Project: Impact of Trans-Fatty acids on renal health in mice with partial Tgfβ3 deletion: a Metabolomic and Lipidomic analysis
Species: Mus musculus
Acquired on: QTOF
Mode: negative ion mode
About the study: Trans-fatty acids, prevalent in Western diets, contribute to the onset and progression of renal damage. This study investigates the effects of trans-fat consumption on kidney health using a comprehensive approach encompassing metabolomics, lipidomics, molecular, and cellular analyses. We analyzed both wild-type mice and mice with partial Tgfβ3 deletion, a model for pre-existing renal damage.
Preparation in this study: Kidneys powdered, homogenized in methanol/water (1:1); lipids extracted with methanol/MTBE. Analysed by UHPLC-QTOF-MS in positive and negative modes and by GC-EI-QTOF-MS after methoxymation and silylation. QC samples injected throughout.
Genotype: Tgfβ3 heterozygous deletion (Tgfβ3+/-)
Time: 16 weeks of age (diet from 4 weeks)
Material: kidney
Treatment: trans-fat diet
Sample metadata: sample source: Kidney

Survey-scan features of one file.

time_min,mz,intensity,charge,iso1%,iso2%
23.12,596.006,8.9e2,-,-,-
23.14,118.980,1.6e3,-,-,-
23.14,152.900,1.3e3,-,-,-
23.14,213.916,1.0e3,-,-,-
23.14,464.877,8.9e2,-,-,-
23.14,1049.936,8.9e2,-,-,-
23.15,103.950,1.2e3,-,-,-
23.15,157.999,9.6e2,-,-,-
23.15,1325.197,8.7e2,-,-,-
23.17,233.946,1.0e3,-,-,-
23.17,521.991,1.0e3,-,-,-
23.19,180.903,2.1e3,-,-,-
23.19,203.943,1.2e3,-,-,-
23.19,350.861,9.3e2,-,-,-
23.19,113.942,9.3e2,-,-,-
23.19,124.934,8.8e2,-,-,-
23.19,219.931,8.7e2,-,-,-
23.20,324.887,1.7e3,-,-,-
23.20,188.947,1.3e3,-,-,-
23.20,144.923,1.0e3,-,-,-
23.20,533.020,8.6e2,-,-,-
23.22,447.974,1.2e3,-,-,-
23.24,301.932,9.6e2,-,-,-
23.24,232.892,9.0e2,-,-,-
23.25,152.899,1.1e3,-,-,-
23.25,774.952,9.3e2,-,-,-
23.25,468.832,8.6e2,-,-,-
23.27,160.976,2.0e3,-,-,-
23.27,1398.219,9.2e2,1,85,-
23.27,225.916,9.0e2,-,-,-
23.29,263.868,1.7e3,-,-,-
23.29,178.977,1.5e3,-,-,-
23.29,330.897,1.3e3,-,-,-
23.29,105.014,1.0e3,-,-,-
23.29,305.916,9.8e2,-,-,-
23.29,157.999,9.4e2,-,-,-
23.29,796.961,9.2e2,-,-,-
23.30,184.919,1.0e3,-,-,-
23.30,474.841,9.3e2,-,-,-
23.32,746.962,1.0e3,-,-,-
23.32,489.828,9.2e2,-,-,-
23.32,778.953,8.7e2,-,-,-
23.34,135.911,1.8e3,-,-,-
23.34,207.921,9.2e2,-,-,-
23.37,178.993,1.0e3,-,-,-
23.39,336.873,1.1e3,-,-,-
23.40,482.815,9.1e2,-,-,-
23.42,190.978,8.7e2,-,-,-
23.44,530.865,1.0e3,-,-,-
23.45,291.885,1.0e3,-,-,-
23.47,219.965,1.1e3,-,-,-
23.49,178.977,1.1e3,-,-,-
23.49,213.016,8.8e2,-,-,-
23.49,1024.941,8.6e2,-,-,-
23.50,250.981,9.2e2,-,-,-
23.50,262.912,9.1e2,-,-,-
23.52,151.898,9.5e2,-,-,-
23.54,324.891,1.3e3,-,-,-
23.54,178.955,1.1e3,-,-,-
23.54,421.841,1.1e3,-,-,-
23.54,268.982,8.9e2,-,-,-
23.55,152.899,1.2e3,-,-,-
23.55,236.928,1.1e3,-,-,-
23.55,305.861,9.1e2,-,-,-
23.57,191.001,9.8e2,-,-,-
23.57,290.936,8.8e2,-,-,-
23.57,464.878,8.6e2,-,-,-
23.60,178.951,1.3e3,-,-,-
23.60,147.893,8.8e2,-,-,-
23.62,160.976,2.4e3,-,-,-
23.64,191.931,1.2e3,-,-,-
23.64,105.014,1.0e3,-,-,-
23.64,303.881,1.0e3,-,-,-
23.64,256.935,9.2e2,-,-,-
23.64,376.927,9.1e2,-,-,-
23.67,222.950,1.3e3,-,-,-
23.67,260.912,1.1e3,-,-,-
23.70,233.946,9.1e2,-,-,-
23.70,233.929,8.9e2,-,-,-
23.70,232.891,8.8e2,-,-,-
23.72,342.850,8.9e2,-,-,-
23.75,482.814,9.2e2,-,-,-
23.77,131.968,1.1e3,-,-,-
23.79,213.916,9.9e2,-,-,-
23.79,150.961,8.9e2,-,-,-
23.80,256.893,9.7e2,-,-,-
23.80,336.858,9.7e2,-,-,-
23.82,398.885,1.3e3,-,-,-
23.82,152.902,1.2e3,-,-,-
23.82,371.901,1.1e3,-,-,-
23.84,219.966,1.3e3,-,-,-
23.84,712.837,8.9e2,-,-,-
23.85,305.861,8.6e2,-,-,-
23.89,180.903,2.1e3,-,-,-
23.90,295.989,1.1e3,-,-,-
23.90,139.006,8.6e2,-,-,-
23.92,181.992,9.9e2,-,-,-
23.92,397.227,8.7e2,-,-,-
23.94,260.917,9.1e2,-,-,-
23.95,666.837,1.1e3,-,-,-
